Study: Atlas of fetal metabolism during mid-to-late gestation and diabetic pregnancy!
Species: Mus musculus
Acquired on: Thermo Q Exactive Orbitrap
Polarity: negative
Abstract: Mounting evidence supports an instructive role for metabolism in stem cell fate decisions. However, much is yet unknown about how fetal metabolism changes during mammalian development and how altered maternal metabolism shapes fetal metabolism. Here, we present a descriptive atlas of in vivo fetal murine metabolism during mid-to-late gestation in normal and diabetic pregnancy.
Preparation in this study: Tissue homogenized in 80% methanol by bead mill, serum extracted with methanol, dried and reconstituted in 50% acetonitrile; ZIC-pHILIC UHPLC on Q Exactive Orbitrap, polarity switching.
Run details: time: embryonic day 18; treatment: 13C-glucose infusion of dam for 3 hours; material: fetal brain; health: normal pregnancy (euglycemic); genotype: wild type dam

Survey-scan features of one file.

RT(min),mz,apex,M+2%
6.24,120.0649,3.0e4,-
6.24,479.0762,2.5e4,-
6.24,236.0760,2.3e4,-
6.24,204.0862,2.2e4,-
6.24,385.0603,1.8e4,-
6.24,352.1231,1.7e4,-
6.24,373.0534,1.7e4,-
6.24,208.0448,1.6e4,-
6.29,220.1175,1.6e5,-
6.29,158.1168,9.8e4,-
6.29,347.1078,7.6e4,-
6.29,99.0434,7.5e4,-
6.29,141.0151,6.7e4,-
6.29,152.9940,6.7e4,-
6.29,327.1575,5.8e4,-
6.29,154.0161,5.2e4,-
6.29,203.1022,5.1e4,-
6.29,262.1282,5.1e4,-
6.29,134.9874,5.0e4,-
6.29,160.0960,5.0e4,-
6.29,185.0051,4.8e4,-
6.29,144.1012,3.7e4,-
6.29,195.0733,3.0e4,-
6.29,161.0550,2.3e4,-
6.29,383.2014,2.3e4,-
6.29,178.1070,2.2e4,-
6.29,160.0233,2.0e4,-
6.34,383.1117,1.5e5,-
6.34,315.0914,1.2e5,-
6.34,345.1018,8.6e4,-
6.34,279.0514,8.3e4,-
6.34,206.1016,3.6e4,-
6.34,345.0653,2.7e4,-
6.34,403.0260,2.4e4,-
6.34,157.0100,2.2e4,-
6.34,296.1332,2.1e4,-
6.40,323.0772,1.2e5,-
6.40,303.0567,8.7e4,-
6.40,437.0677,7.9e4,-
6.40,174.0390,7.3e4,-
6.40,90.9696,4.6e4,-
6.40,197.0205,4.5e4,-
6.40,267.0238,4.3e4,-
6.40,158.0441,3.1e4,-
6.40,353.0877,2.6e4,-
6.40,322.0806,2.4e4,-
6.40,278.0548,2.0e4,-
6.40,178.8134,1.7e4,-
6.45,80.9151,2.0e5,-
6.45,307.0655,1.8e5,-
6.45,142.9155,9.3e4,-
6.45,146.0804,9.3e4,-
6.45,140.9175,8.2e4,-
6.45,254.9318,7.9e4,-
6.45,252.9340,7.8e4,-
6.45,359.0462,7.3e4,-
6.45,256.0580,2.8e4,-
6.45,252.0533,2.8e4,-
6.45,284.1239,2.2e4,-
6.45,346.1157,1.5e4,-
6.50,78.9172,1.6e5,-
6.50,258.9809,1.1e5,-
6.50,260.9789,1.1e5,-
6.50,257.0765,8.0e4,-
6.50,269.9606,7.8e4,-
6.50,198.0699,7.4e4,-
6.50,271.9585,7.3e4,-
6.50,303.0002,5.1e4,-
6.50,125.0338,3.9e4,-
6.50,192.9867,3.7e4,-
6.50,204.7899,3.4e4,-
6.50,456.1285,3.2e4,-
6.50,435.0517,3.0e4,-
6.50,211.0820,3.0e4,-
6.50,224.0112,2.9e4,-
6.50,377.0567,2.6e4,-
6.50,178.0704,1.5e4,-
6.56,357.0656,1.3e5,-
6.56,293.0532,1.2e5,-
6.56,221.0511,9.6e4,-
6.56,218.0415,8.9e4,-
6.56,206.7875,6.4e4,-
6.56,134.8633,4.4e4,-
6.56,220.0383,3.9e4,-
6.56,96.9783,3.8e4,-
6.56,218.9394,3.4e4,-
6.56,272.0530,3.4e4,-
6.56,219.0352,3.1e4,-
6.56,188.0660,3.0e4,-
6.56,252.8824,3.0e4,-
6.56,223.0485,2.9e4,-
6.56,166.8313,2.8e4,-
6.56,268.9289,2.8e4,-
6.56,96.9709,2.6e4,-
6.56,449.1017,2.5e4,-
6.56,288.9549,2.4e4,-
6.56,290.9530,2.3e4,-
6.56,136.8757,2.2e4,-
6.56,74.9602,2.1e4,-
6.56,265.0010,1.8e4,-
6.56,290.0056,1.6e4,-
6.61,92.9263,1.3e5,-
6.61,94.9234,1.1e5,-
6.61,165.0324,1.1e5,-
6.61,304.0143,7.8e4,-
6.61,132.8661,6.9e4,-
6.61,196.0633,6.9e4,-
6.61,239.1135,6.8e4,-
6.61,226.9584,6.2e4,-
6.61,190.0056,5.8e4,-
6.61,190.0494,4.3e4,-
6.61,152.8819,3.6e4,-
6.61,282.1180,3.5e4,-
6.61,327.0845,3.3e4,-
6.61,180.9894,2.8e4,-
6.61,283.0284,2.2e4,-
6.61,258.0722,1.8e4,-
6.61,139.9827,1.8e4,-
6.61,253.0914,1.7e4,-
6.66,201.8003,1.4e5,-
6.66,306.0112,5.3e4,-
6.66,403.5532,3.6e4,-
6.66,358.1238,2.9e4,-
6.66,808.1142,2.7e4,-
6.66,254.8806,2.7e4,-
6.66,96.9936,2.3e4,-
6.66,191.0655,2.0e4,-
6.71,326.0630,1.6e5,-
6.71,260.9966,1.3e5,-
6.71,262.9945,1.2e5,-
6.71,348.0852,1.2e5,-
6.71,226.9832,8.8e4,-
6.71,227.0316,7.6e4,-
6.71,226.9856,7.5e4,-
6.71,325.0929,7.2e4,-
6.71,280.1022,6.5e4,-
6.71,118.0441,5.0e4,-
6.71,226.9539,4.4e4,-
6.71,250.0918,4.1e4,-
6.71,174.9763,3.6e4,-
6.71,269.0136,3.3e4,-
6.71,228.9802,3.2e4,-
6.71,363.0205,3.1e4,-
6.71,286.9105,3.0e4,-
6.71,286.1225,3.0e4,-
6.71,572.0764,2.9e4,-
6.71,238.0740,2.4e4,-
6.71,293.9957,2.4e4,-
6.76,185.0107,2.1e5,-
6.76,187.0902,1.7e5,-
6.76,225.0639,1.5e5,-
6.76,344.0734,1.5e5,-
6.76,311.1071,1.4e5,-
6.76,244.0215,1.2e5,-
6.76,305.0433,1.2e5,-
6.76,220.0567,9.7e4,-
6.76,245.0056,9.6e4,-
6.76,366.0552,9.4e4,-
6.76,178.0049,8.5e4,-
6.76,210.9300,8.2e4,-
6.76,371.1344,7.9e4,-
6.76,418.1101,7.3e4,-
6.76,131.0444,7.0e4,-
6.76,500.1231,6.7e4,-
6.76,118.0151,6.6e4,-
6.76,373.0967,6.5e4,-
6.76,381.0825,6.3e4,-
6.76,214.9945,6.1e4,-
6.76,192.0495,5.9e4,-
6.76,346.0700,5.7e4,-
6.76,132.0648,4.6e4,-
6.76,285.0441,4.6e4,-
6.76,247.0027,4.1e4,-
6.76,246.0184,3.8e4,-
6.76,379.0136,3.8e4,-
6.76,72.9915,3.3e4,-
6.76,288.9914,3.3e4,-
6.76,355.1033,3.2e4,-
6.76,190.9895,2.9e4,-
6.76,399.0392,2.3e4,-
6.82,87.0070,1.8e5,-
6.82,115.0019,1.8e5,-
6.82,247.0390,1.7e5,-
6.82,195.0090,1.7e5,-
6.82,288.1187,1.5e5,-
6.82,72.0075,1.4e5,-
6.82,259.0897,1.3e5,-
6.82,300.1185,1.3e5,-
6.82,144.0046,1.2e5,-
6.82,274.1760,7.9e4,-
6.82,114.0290,7.5e4,-
6.82,320.9996,7.3e4,-
6.82,247.0484,6.9e4,-
6.82,319.0016,6.8e4,-
6.82,158.0417,6.1e4,-
6.82,391.1338,6.0e4,-
6.82,194.9762,6.0e4,-
6.82,344.1080,5.8e4,-
6.82,130.0128,5.7e4,-
6.82,227.0042,5.3e4,-
6.82,184.0802,4.8e4,-
6.82,88.0023,4.7e4,-
6.82,368.1224,4.5e4,-
6.82,119.0463,4.2e4,-
6.82,349.0619,4.1e4,-
6.82,401.0914,3.8e4,-
6.82,398.0553,3.7e4,-
6.82,250.0489,3.7e4,-
6.82,321.0449,3.6e4,-
6.82,229.0816,3.3e4,-
6.82,208.0448,3.1e4,-
6.82,187.0707,3.0e4,-
6.82,199.0627,2.8e4,-
6.82,186.0868,2.7e4,-
6.82,182.9798,2.4e4,-
6.82,318.0621,2.0e4,-
6.87,358.1336,2.2e5,-
6.87,391.1073,2.0e5,-
6.87,399.0927,1.7e5,-
6.87,256.0482,1.5e5,-
6.87,322.0933,1.3e5,-
6.87,299.0233,1.2e5,-
6.87,74.0231,1.2e5,-
6.87,405.0863,1.1e5,-
6.87,377.1282,1.0e5,-
6.87,118.0633,9.4e4,-
6.87,384.1175,9.3e4,-
6.87,405.1230,9.2e4,-
6.87,177.0388,9.0e4,-
6.87,198.0596,8.9e4,-
6.87,309.0925,8.6e4,-
6.87,201.0695,7.6e4,-
6.87,146.0440,7.3e4,-
6.87,386.0918,6.5e4,-
6.87,328.1230,6.4e4,-
6.87,118.0360,6.4e4,-
6.87,377.0001,5.4e4,-
6.87,429.0860,5.4e4,-
6.87,298.1127,4.9e4,-
6.87,375.1124,4.8e4,-
6.87,134.0440,4.6e4,-
6.87,395.0613,4.4e4,-
6.87,321.0952,3.6e4,-
6.87,179.0172,3.4e4,-
6.87,112.0104,2.9e4,-
6.87,290.1252,2.7e4,-
6.87,215.0547,2.6e4,-
6.92,149.0437,1.8e5,-
6.92,443.1187,1.6e5,-
6.92,449.1123,1.2e5,-
6.92,231.0971,9.4e4,-
6.92,369.0652,7.7e4,-
6.92,195.0570,5.3e4,-
6.92,302.0713,5.1e4,-
6.92,341.0706,4.7e4,-
6.92,221.0651,4.2e4,-
6.92,381.0701,3.9e4,-
6.92,284.0460,3.3e4,-
6.92,337.0397,2.5e4,-
6.92,230.0654,2.1e4,-
6.97,306.0848,2.1e5,-
6.97,314.0172,1.6e5,-
6.97,334.0795,1.3e5,-
6.97,521.0300,1.3e5,-
6.97,143.0332,4.1e4,-
7.03,320.0638,2.0e5,-
7.03,168.0414,1.6e5,-
7.03,182.9543,7.4e4,-
7.12,999.1056,2.2e5,-
7.12,249.0599,1.8e5,-
7.12,124.0284,1.7e5,-
7.12,226.0471,1.3e5,-
7.12,123.8954,1.2e5,-
7.12,253.0207,9.7e4,-
7.12,881.1616,9.5e4,-
7.12,91.2424,7.9e4,-
7.12,207.9881,7.8e4,-
7.12,272.9984,7.3e4,-
7.17,167.9955,1.6e5,-
7.17,90.0438,1.5e5,-
7.17,126.0386,1.4e5,-
7.17,253.0121,1.4e5,-
7.17,81.9512,1.2e5,-
7.17,254.0325,1.1e5,-
7.17,93.9710,9.0e4,-
7.17,286.9764,6.6e4,-
7.17,585.1215,6.2e4,-
7.17,503.0405,5.9e4,-
7.17,333.0590,5.1e4,-
7.22,248.9179,1.7e5,-
7.22,125.9859,1.6e5,-
7.22,106.9790,1.5e5,-
7.22,128.0057,1.5e5,-
7.22,334.0432,1.5e5,-
7.22,423.0932,1.4e5,-
7.22,299.0998,1.4e5,-
7.22,757.1288,1.3e5,-
7.22,310.0894,1.3e5,-
7.22,149.9849,1.2e5,-
7.22,152.9940,7.3e4,-
7.22,78.9568,6.3e4,-
7.27,886.2002,1.5e5,-
7.27,363.0719,1.2e5,-
7.27,341.0705,1.0e5,-
7.27,638.1686,1.0e5,-
7.27,83.0121,9.4e4,-
7.27,912.1261,7.7e4,-
7.27,236.0032,7.0e4,-
7.27,73.5669,6.8e4,-
7.27,154.0854,5.3e4,-
7.32,550.0652,1.8e5,-
7.32,767.2406,1.3e5,-
7.32,382.0608,1.2e5,-
7.32,238.0189,1.2e5,-
7.32,353.0940,1.2e5,-
7.32,88.0309,1.1e5,-
7.32,242.0784,7.7e4,-
7.32,892.2549,5.5e4,-
7.37,277.0573,2.1e5,-
7.37,113.0338,2.1e5,-
7.37,304.0770,2.0e5,-
7.37,432.1253,1.8e5,-
7.37,145.0420,1.6e5,-
7.37,145.0791,1.6e5,-
7.37,322.0873,1.5e5,-
7.37,145.1059,1.2e5,-
7.37,337.0874,1.2e5,-
7.37,292.0572,1.1e5,-
7.37,341.1481,1.0e5,-
7.37,918.1817,9.9e4,-
7.37,687.1892,9.5e4,-
7.37,89.0357,9.4e4,-
7.37,201.0195,9.1e4,-
7.37,322.0195,8.4e4,-
7.37,351.1291,7.2e4,-
7.37,413.1543,5.9e4,-
7.42,228.0795,2.1e5,-
7.42,125.0161,2.0e5,-
7.42,71.0122,1.9e5,-
7.42,88.0421,1.9e5,-
7.42,130.0436,1.8e5,-
7.42,321.1034,1.5e5,-
7.42,310.1239,1.5e5,-
7.42,121.0390,1.4e5,-
7.42,407.1985,1.3e5,-
7.42,88.0612,1.2e5,-
7.42,167.0420,9.4e4,-
7.42,773.2959,9.0e4,-
7.42,319.0767,8.4e4,-
7.42,185.0745,7.9e4,-
7.42,316.1439,7.7e4,-
7.42,85.9988,6.5e4,-
7.42,88.0500,6.4e4,-
7.42,283.1121,5.6e4,-
7.42,111.0183,5.1e4,-
7.42,321.0444,4.9e4,-
7.47,113.0226,2.1e5,-
7.47,146.0574,1.8e5,-
7.47,152.0424,1.7e5,-
7.47,522.0848,1.2e5,-
7.47,73.5676,1.2e5,-
7.47,369.0545,1.2e5,-
7.47,838.1295,1.2e5,-
7.47,125.0338,1.2e5,-
7.47,131.0331,1.1e5,-
7.47,150.0769,1.1e5,-
7.47,182.9704,7.4e4,-
7.47,278.0324,5.7e4,-
7.47,72.9914,4.1e4,-
7.52,88.0416,1.5e5,-
7.52,365.1334,1.4e5,-
7.52,302.0978,7.6e4,-
7.52,808.1669,7.5e4,-
7.52,321.1285,6.7e4,-
7.52,219.0686,6.2e4,-
7.52,143.0331,5.9e4,-
7.57,188.1021,1.1e5,-
7.57,378.0703,9.4e4,-
7.57,254.6964,8.8e4,-
7.57,163.0593,6.6e4,-
7.57,196.0271,6.2e4,-
7.57,171.1011,4.0e4,-
7.62,471.1023,2.1e5,-
7.62,556.1026,6.7e4,-
7.62,130.9987,5.2e4,-
7.62,384.0479,5.0e4,-
7.62,278.9968,4.2e4,-
7.68,175.0082,2.2e5,-
7.68,218.0655,2.1e5,-
7.68,382.5484,2.1e5,-
7.68,401.0551,1.7e5,-
7.68,306.0190,1.3e5,-
7.68,766.1045,1.2e5,-
7.68,393.0462,1.1e5,-
7.68,481.0982,1.1e5,-
7.68,253.0008,7.7e4,-
7.68,145.0489,7.6e4,-
7.68,221.0754,6.8e4,-
7.68,220.0719,6.6e4,-
7.68,453.0708,6.1e4,-
